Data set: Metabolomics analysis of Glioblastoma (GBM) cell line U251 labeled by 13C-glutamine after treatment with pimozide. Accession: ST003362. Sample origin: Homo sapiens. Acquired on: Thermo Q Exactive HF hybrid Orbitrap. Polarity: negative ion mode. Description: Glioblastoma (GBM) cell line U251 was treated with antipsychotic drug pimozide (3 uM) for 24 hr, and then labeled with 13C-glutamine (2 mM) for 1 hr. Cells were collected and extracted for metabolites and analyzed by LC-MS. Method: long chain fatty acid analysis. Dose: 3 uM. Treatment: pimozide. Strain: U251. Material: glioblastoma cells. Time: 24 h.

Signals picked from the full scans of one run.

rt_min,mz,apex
9.68,553.285,1.8e6
9.69,267.141,5.7e6
9.69,268.097,2.0e6
9.71,553.333,4.3e6
9.72,758.468,5.8e6
9.72,538.315,1.8e7
9.72,552.330,1.5e7
9.72,535.315,8.0e5
9.72,554.338,1.2e6
9.74,197.119,8.7e5
9.75,371.256,7.5e5
9.75,241.181,1.0e6
9.75,493.353,8.4e5
9.75,479.337,7.6e5
9.76,450.263,1.1e6
9.79,760.409,1.3e6
9.79,494.252,1.2e7
9.82,758.467,2.2e6
9.82,569.274,1.5e7
9.82,538.315,9.6e6
9.82,552.330,8.1e6
9.82,479.241,1.7e6
9.84,450.263,1.3e6
9.86,571.166,9.6e5
9.86,337.202,9.4e5
9.89,429.080,2.2e6
9.89,271.228,1.3e6
9.90,598.382,8.2e5
9.91,538.315,9.1e6
9.91,552.330,7.3e6
9.92,253.217,7.9e5
9.92,442.318,8.3e5
9.93,526.315,2.8e6
9.93,540.329,2.3e6
9.93,313.079,9.0e5
9.95,388.307,2.0e6
9.95,402.323,1.5e6
9.97,569.274,7.6e6
10.00,277.145,3.2e6
10.00,593.274,1.3e6
10.00,311.169,8.2e5
10.01,494.253,9.1e6
10.03,322.166,7.2e5
10.05,564.332,1.0e6
10.05,578.347,7.3e5
10.06,185.155,1.4e6
10.11,520.269,2.5e6
10.12,538.315,1.9e6
10.12,552.331,1.4e6
10.16,500.279,9.0e6
10.16,479.242,3.2e6
10.18,595.290,7.0e6
10.20,524.278,5.2e6
10.20,383.328,1.9e6
10.20,535.352,1.0e6
10.21,549.368,7.6e5
10.21,588.332,2.9e6
10.21,602.347,2.2e6
10.21,371.244,2.1e6
10.22,298.156,1.9e6
10.22,297.153,1.1e7
10.23,393.286,1.5e6
10.24,379.271,1.3e6
10.25,508.268,1.8e6
10.25,481.257,2.0e6
10.25,612.333,8.6e5
10.26,476.279,9.4e5
10.27,233.155,2.8e6
10.27,311.169,2.7e6
10.28,544.268,1.4e6
10.30,269.212,1.5e6
10.30,583.289,2.7e6
10.31,185.155,4.7e6
10.32,564.331,2.9e6
10.32,578.347,2.2e6
10.32,619.291,3.7e7
10.32,568.269,5.9e6
10.32,453.282,1.1e6
10.32,719.216,8.5e5
10.33,452.279,4.6e6
10.33,452.315,1.2e6
10.33,466.331,8.7e5
10.34,271.228,2.0e6
10.36,481.257,9.2e5
10.38,540.331,3.7e7
10.38,554.347,3.1e7
10.38,643.290,4.9e6
10.38,537.331,1.7e6
10.38,374.140,8.2e5
10.38,612.263,7.9e5
10.39,480.309,7.4e5
10.39,500.278,1.2e7
10.41,496.269,2.0e7
10.42,524.278,8.1e6
10.43,521.272,7.9e5
10.44,520.268,2.8e6
10.44,607.289,1.6e6
10.44,271.228,1.0e6
10.45,588.332,5.8e6
10.45,602.347,4.4e6
10.47,571.290,8.8e6
10.47,243.197,1.1e6
10.47,566.348,2.0e6
10.47,612.333,1.9e6
10.47,626.348,1.4e6
10.48,552.331,2.7e6
10.49,501.211,6.9e6
10.49,452.279,1.2e6
10.52,269.212,1.5e6
10.52,329.155,8.7e5
10.54,564.332,1.8e6
10.54,604.363,8.6e5
10.55,595.290,1.0e7
10.55,590.347,1.2e6
10.55,630.389,3.5e6
10.55,481.258,3.2e6
10.55,526.294,2.7e6
10.55,544.268,2.7e6
10.55,578.347,1.3e6
10.55,311.169,3.0e6
10.55,508.268,2.9e6
10.55,279.164,1.2e6
10.57,248.080,3.3e6
10.57,497.168,1.3e6
10.58,621.296,3.3e6
10.59,619.291,4.4e7
10.59,583.289,2.3e6
10.59,271.228,2.0e6
10.59,568.269,1.1e7
10.59,719.216,1.3e6
10.61,614.349,7.7e5
10.63,452.279,3.0e7
10.65,257.212,8.8e5
10.65,643.290,8.4e6
10.65,570.284,5.4e6
10.68,537.332,3.7e6
10.69,540.331,7.1e7
10.69,554.347,6.2e7
10.69,645.306,4.9e6
10.69,480.309,1.7e6
10.69,279.164,1.3e6
10.71,607.289,1.9e6
10.71,388.156,1.6e7
10.71,546.284,2.3e6
10.72,481.257,9.8e5
10.74,621.306,1.4e7
10.74,571.290,3.3e7
10.74,497.168,7.5e5
10.76,409.344,2.4e6
10.76,496.268,3.4e7
10.76,295.228,7.4e5
10.78,277.181,9.4e5
10.78,518.250,8.2e5
10.79,526.294,4.0e6
10.80,271.228,9.9e5
10.81,269.212,1.2e6
10.81,359.208,1.5e6
10.82,478.331,1.9e6
10.82,492.346,1.4e6
10.82,510.284,1.1e6
10.83,595.290,2.6e6
10.84,614.348,1.4e6
10.84,628.364,1.1e6
10.86,279.164,1.3e7
10.86,580.363,9.5e6
10.86,507.273,3.2e6
10.86,609.306,1.1e6
10.87,566.347,1.1e7
10.88,478.294,1.1e7
10.88,277.145,4.5e6
10.88,221.155,2.9e6
10.89,309.174,1.5e7
10.89,585.305,7.4e5
10.89,522.284,5.9e7
10.89,255.088,1.5e6
10.90,698.339,1.6e6
10.91,388.156,5.6e7
10.91,531.273,2.3e6
10.91,697.232,1.6e6
10.91,597.305,7.0e7
10.92,528.273,1.8e6
10.92,552.273,1.3e6
10.93,555.274,7.7e5
10.94,568.354,1.8e6
10.94,563.347,1.2e6
10.95,590.347,9.2e5
10.95,566.347,2.4e7
10.95,580.363,2.0e7
10.95,604.362,7.3e5
10.96,645.306,2.0e6
10.96,269.212,9.4e5
10.98,325.185,9.2e6
10.98,570.285,4.8e6
10.99,297.244,1.1e6
10.99,544.265,9.8e5
11.00,326.188,1.8e6
11.02,526.351,1.5e7
11.02,540.367,1.2e7
11.03,792.525,9.8e5
11.04,311.169,2.7e7
